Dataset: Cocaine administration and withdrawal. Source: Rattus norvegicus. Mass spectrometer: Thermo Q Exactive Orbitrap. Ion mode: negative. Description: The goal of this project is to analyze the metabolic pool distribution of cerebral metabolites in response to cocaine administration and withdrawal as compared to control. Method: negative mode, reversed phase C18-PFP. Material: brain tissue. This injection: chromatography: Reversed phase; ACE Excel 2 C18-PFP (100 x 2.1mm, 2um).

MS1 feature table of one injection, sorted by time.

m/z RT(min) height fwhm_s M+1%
865.7 5.89 7.4e3 4 -
708.0 5.89 7.1e3 6 -
782.5 5.89 6.7e3 1 -
686.9 5.90 1.7e4 7 -
356.1 5.90 1.6e4 3 -
441.3 5.90 1.5e4 2 -
915.2 5.90 1.2e4 4 -
625.4 5.90 6.7e3 11 -
885.7 5.90 6.3e3 3 -
668.7 5.90 6.1e3 4 -
325.4 5.91 1.9e4 2 -
683.6 5.91 1.7e4 5 -
115.0 5.91 1.5e4 9 -
507.4 5.91 1.2e4 4 -
493.5 5.91 1.1e4 2 -
778.3 5.91 9.9e3 2 -
955.5 5.91 8.1e3 4 -
964.1 5.91 5.5e3 3 -
875.7 5.91 3.5e4 17 -
376.4 5.91 2.4e4 2 -
369.6 5.91 1.6e4 4 -
173.0 5.91 1.0e4 7 -
374.6 5.91 9.7e3 4 -
658.1 5.91 9.5e3 3 -
897.7 5.91 9.5e3 5 -
938.2 5.91 9.4e3 2 -
751.2 5.91 7.3e3 3 -
696.3 5.91 6.3e3 2 -
691.7 5.91 6.1e3 4 -
537.8 5.91 5.9e3 5 -
881.2 5.92 2.5e4 4 -
857.5 5.92 2.4e4 5 -
762.6 5.92 1.6e4 3 -
905.7 5.92 1.4e4 8 -
829.9 5.92 1.4e4 3 -
610.0 5.92 1.3e4 3 -
776.8 5.92 1.2e4 7 59
143.1 5.92 1.1e4 3 -
694.6 5.92 1.0e4 8 -
640.1 5.92 9.7e3 2 -
669.4 5.92 9.3e3 7 -
679.4 5.92 9.2e3 2 -
712.2 5.92 8.2e3 3 -
734.5 5.92 8.2e3 5 -
939.8 5.92 7.5e3 5 -
579.5 5.92 6.9e3 5 -
729.8 5.92 5.5e3 3 -
631.6 5.92 4.0e4 6 -
368.4 5.92 3.0e4 3 -
923.6 5.92 2.8e4 8 -
684.3 5.92 2.2e4 9 -
550.6 5.92 2.0e4 8 46
462.4 5.92 1.7e4 2 -
676.8 5.92 1.6e4 7 -
863.0 5.92 1.5e4 6 -
466.4 5.92 1.4e4 2 -
707.1 5.92 1.3e4 5 -
479.5 5.92 1.2e4 2 -
352.4 5.92 1.1e4 2 -
693.5 5.92 1.0e4 3 -
837.6 5.92 9.9e3 9 -
474.4 5.92 8.1e3 4 -
578.8 5.92 7.5e3 4 -
617.8 5.92 7.2e3 8 -
447.5 5.93 3.6e4 15 -
660.8 5.93 3.4e4 11 -
606.7 5.93 1.9e4 12 -
582.4 5.93 1.7e4 5 -
566.6 5.93 1.2e4 4 -
859.5 5.93 8.8e3 7 -
378.3 5.93 8.4e3 3 -
243.2 5.93 7.5e3 4 -
780.2 5.93 7.5e3 4 -
700.7 5.93 7.0e3 3 -
604.3 5.93 6.3e3 3 -
307.4 5.93 6.0e3 9 -
941.8 5.93 5.9e3 7 87
807.3 5.93 5.6e3 4 -
634.4 5.94 2.7e4 2 -
925.1 5.94 1.5e4 2 -
681.7 5.94 1.2e4 5 -
827.4 5.94 8.9e3 1 -
695.2 5.94 8.0e3 6 -
702.0 5.94 7.3e3 2 -
680.4 5.94 6.0e3 3 -
359.4 5.94 3.6e4 8 -
556.1 5.94 3.4e4 2 35
241.3 5.94 2.7e4 4 -
840.9 5.94 1.9e4 5 -
444.1 5.94 1.8e4 3 -
400.0 5.94 1.5e4 3 -
754.6 5.94 1.5e4 3 -
577.5 5.94 1.4e4 5 -
340.6 5.94 1.3e4 3 -
85.0 5.94 1.3e4 6 -
428.8 5.94 1.1e4 2 -
501.3 5.94 1.1e4 6 -
931.5 5.94 9.5e3 4 -
383.5 5.94 9.3e3 3 -
905.3 5.94 8.1e3 4 -
